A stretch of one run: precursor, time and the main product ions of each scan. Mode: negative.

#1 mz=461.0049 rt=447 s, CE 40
59.0750 = 54,
115.9197 = 49,
128.1401 = 51,
160.9494 = 42,
224.8426 = 100,
224.8652 = 58,
306.9879 = 50,
310.9966 = 54,
400.9871 = 73,
440.9833 = 75

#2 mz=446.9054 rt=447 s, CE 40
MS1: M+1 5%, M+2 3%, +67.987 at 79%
146.9600 = 54,
174.9551 = 100,
202.9929 = 3,
242.9432 = 45,
298.9891 = 3,
310.9310 = 6,
426.9874 = 4

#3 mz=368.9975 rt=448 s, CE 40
136.9309 = 16,
146.9603 = 12,
164.9260 = 58,
171.1012 = 19,
174.9555 = 26,
227.2065 = 10,
232.9140 = 23,
244.9841 = 16,
264.9903 = 15,
300.2540 = 100,
328.9836 = 14,
348.9904 = 23

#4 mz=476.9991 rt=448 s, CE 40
50.9103 = 56,
224.8461 = 100,
282.7892 = 68,
476.9978 = 99

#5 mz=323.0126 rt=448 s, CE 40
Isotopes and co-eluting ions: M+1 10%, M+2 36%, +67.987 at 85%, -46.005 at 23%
50.9107 = 23,
174.9532 = 36,
178.9908 = 65,
188.9758 = 30,
198.9987 = 48,
216.9888 = 44,
219.0046 = 28,
234.9977 = 25,
254.9848 = 29,
262.9941 = 26,
283.0052 = 27,
302.9874 = 100

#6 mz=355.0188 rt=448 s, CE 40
86.1064 = 28,
106.0767 = 21,
117.0127 = 24,
183.0105 = 26,
190.9910 = 29,
210.9976 = 30,
221.8347 = 75,
266.9876 = 44,
314.9875 = 100,
334.9893 = 47

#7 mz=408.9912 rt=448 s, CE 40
59.0124 = 20,
78.9578 = 37,
154.0793 = 17,
165.2037 = 20,
181.0106 = 18,
259.0915 = 20,
304.9833 = 22,
310.0333 = 20,
328.9820 = 26,
340.9809 = 29,
348.9940 = 24,
368.9755 = 26,
388.9874 = 20,
408.9873 = 100

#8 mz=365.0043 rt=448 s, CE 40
77.8900 = 19,
83.0768 = 23,
87.9245 = 21,
160.9754 = 41,
197.1538 = 97,
220.0671 = 42,
220.0926 = 100,
228.9639 = 19,
278.9863 = 28,
290.8841 = 19,
297.9023 = 31,
304.9886 = 20,
324.9891 = 25,
344.9853 = 25

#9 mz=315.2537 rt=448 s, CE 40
65.0089 = 8,
110.9746 = 42,
112.9844 = 12,
142.9910 = 7,
178.9478 = 17,
178.9912 = 8,
200.8811 = 11,
202.1002 = 7,
218.1227 = 79,
228.9890 = 17,
266.9856 = 14,
294.9788 = 8,
297.2451 = 10,
315.2537 = 100

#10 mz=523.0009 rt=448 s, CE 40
73.0326 = 39,
112.9845 = 60,
113.0988 = 33,
114.9881 = 31,
218.1007 = 94,
218.1387 = 57,
224.8510 = 48,
248.9612 = 34,
295.2637 = 46,
467.2388 = 33,
522.9974 = 100

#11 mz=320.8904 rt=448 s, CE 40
80.0841 = 10,
93.9463 = 9,
116.9271 = 100,
138.8903 = 11,
152.9951 = 18,
184.9159 = 18,
219.1339 = 52,
219.1596 = 16,
240.9873 = 13,
252.9893 = 25,
254.9868 = 17,
260.9958 = 12,
272.9917 = 9,
300.9904 = 22

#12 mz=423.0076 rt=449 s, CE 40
78.9580 = 33,
152.9944 = 84,
220.1505 = 100,
254.2206 = 34,
255.2326 = 42,
278.9871 = 30,
298.9916 = 27,
310.1998 = 20,
314.9860 = 25,
342.9824 = 32,
362.9857 = 28,
377.2431 = 21,
382.9903 = 22,
402.9830 = 36

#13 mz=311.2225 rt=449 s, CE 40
75.0075 = 4,
118.9650 = 10,
146.9601 = 60,
174.9552 = 100,
197.1172 = 5,
242.9436 = 7,
290.9874 = 3,
311.2224 = 3

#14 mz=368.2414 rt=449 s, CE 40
96.0216 = 9,
136.9303 = 11,
164.9262 = 43,
171.1016 = 53,
174.9555 = 15,
300.2538 = 100,
328.9821 = 13,
368.2405 = 37

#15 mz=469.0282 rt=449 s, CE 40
106.0075 = 15,
112.9842 = 43,
218.8737 = 38,
218.8996 = 100,
267.2306 = 19,
332.0690 = 16,
428.9872 = 31,
448.9946 = 22

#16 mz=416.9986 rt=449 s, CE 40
219.0498 = 100,
219.0765 = 81,
228.9887 = 45,
276.7022 = 21,
356.9852 = 24,
376.9848 = 32,
396.9931 = 41

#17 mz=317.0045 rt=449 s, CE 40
112.9845 = 100,
180.9722 = 10

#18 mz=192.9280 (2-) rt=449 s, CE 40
89.9247 = 7,
90.7064 = 7,
90.9322 = 100,
97.0317 = 6,
103.9188 = 9,
128.9963 = 8,
146.9226 = 27,
152.9952 = 10,
167.4086 = 6,
173.0009 = 6,
218.1722 = 40,
218.1994 = 27,
220.6890 = 6,
296.6173 = 6

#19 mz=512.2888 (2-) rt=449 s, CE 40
78.9580 = 20,
102.9559 = 9,
104.9529 = 8,
115.2436 = 7,
126.6222 = 7,
146.1948 = 7,
152.9946 = 46,
219.5008 = 55,
253.2181 = 20,
267.2323 = 100,
437.6606 = 9,
492.9973 = 7,
512.2910 = 29,
617.0577 = 9

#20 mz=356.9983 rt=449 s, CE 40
53.9652 = 9,
167.9866 = 9,
174.9539 = 10,
178.0769 = 9,
218.0686 = 100,
276.9924 = 13,
288.9884 = 14,
296.9941 = 13,
316.9849 = 34,
336.9943 = 14,
357.0012 = 33

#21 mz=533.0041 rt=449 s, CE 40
78.9577 = 36,
90.9320 = 20,
121.8889 = 15,
152.9946 = 15,
218.0323 = 31,
218.0735 = 49,
224.8482 = 27,
267.2330 = 35,
295.2639 = 39,
296.2666 = 100,
452.9872 = 30,
464.2842 = 81

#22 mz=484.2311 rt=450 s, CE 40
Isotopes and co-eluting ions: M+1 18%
78.9578 = 100,
96.9684 = 7,
484.2311 = 45

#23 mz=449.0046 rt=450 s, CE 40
152.9942 = 98,
240.9901 = 68,
242.9432 = 55,
264.9900 = 100,
281.2141 = 57,
281.2480 = 67,
300.8180 = 53,
428.9965 = 81

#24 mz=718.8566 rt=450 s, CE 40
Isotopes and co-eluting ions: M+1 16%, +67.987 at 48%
82.0192 = 12,
84.9441 = 11,
146.9599 = 46,
174.9552 = 100,
242.9437 = 34,
310.9319 = 30,
378.9176 = 33,
554.0301 = 11,
694.2479 = 14

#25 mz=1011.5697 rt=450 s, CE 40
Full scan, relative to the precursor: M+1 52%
78.9577 = 75,
152.9947 = 100,
164.1644 = 5,
218.2701 = 39,
253.2171 = 32,
267.2329 = 24,
546.2849 = 14,
560.3035 = 11,
876.5359 = 5,
920.7236 = 4,
1011.5725 = 34

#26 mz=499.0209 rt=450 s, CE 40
152.9943 = 48,
158.9774 = 100,
226.9662 = 89,
227.2013 = 46,
256.9424 = 38,
371.0031 = 39,
478.9865 = 46

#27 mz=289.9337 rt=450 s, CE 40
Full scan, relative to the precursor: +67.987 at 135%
51.2777 = 10,
95.4142 = 10,
96.7345 = 10,
112.9844 = 12,
146.7504 = 9,
148.5249 = 11,
186.9974 = 14,
189.6399 = 10,
218.3289 = 100,
221.9453 = 13

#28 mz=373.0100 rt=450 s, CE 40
70.9253 = 17,
146.9601 = 48,
174.9555 = 79,
178.9927 = 17,
218.9909 = 100,
219.0177 = 61,
228.9892 = 42,
248.9958 = 38,
266.9846 = 21,
304.9138 = 63,
312.9906 = 38,
332.9816 = 18,
352.9869 = 65,
357.0154 = 23

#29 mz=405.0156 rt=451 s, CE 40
54.9728 = 23,
132.9780 = 33,
172.8846 = 26,
200.8802 = 96,
204.9877 = 22,
219.0482 = 81,
219.0751 = 100,
240.9897 = 72,
268.8668 = 54,
276.9884 = 28,
281.0018 = 33,
364.9847 = 30

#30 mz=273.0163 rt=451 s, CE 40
92.9949 = 34,
169.0067 = 38,
204.9035 = 36,
204.9888 = 46,
220.7956 = 19,
224.8337 = 26,
224.8566 = 39,
232.9843 = 69,
233.0064 = 34,
252.9867 = 100

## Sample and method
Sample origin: Edwardsiella tarda
Mass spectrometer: Agilent 6470A
Preparation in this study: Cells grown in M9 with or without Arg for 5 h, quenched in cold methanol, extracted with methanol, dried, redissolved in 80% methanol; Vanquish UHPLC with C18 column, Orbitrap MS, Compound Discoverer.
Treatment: exogenous L-arginine
Time: 5 h
Material: Bacterial cells
Strain: ATCC 15947
Medium: M9 minimal medium
Study: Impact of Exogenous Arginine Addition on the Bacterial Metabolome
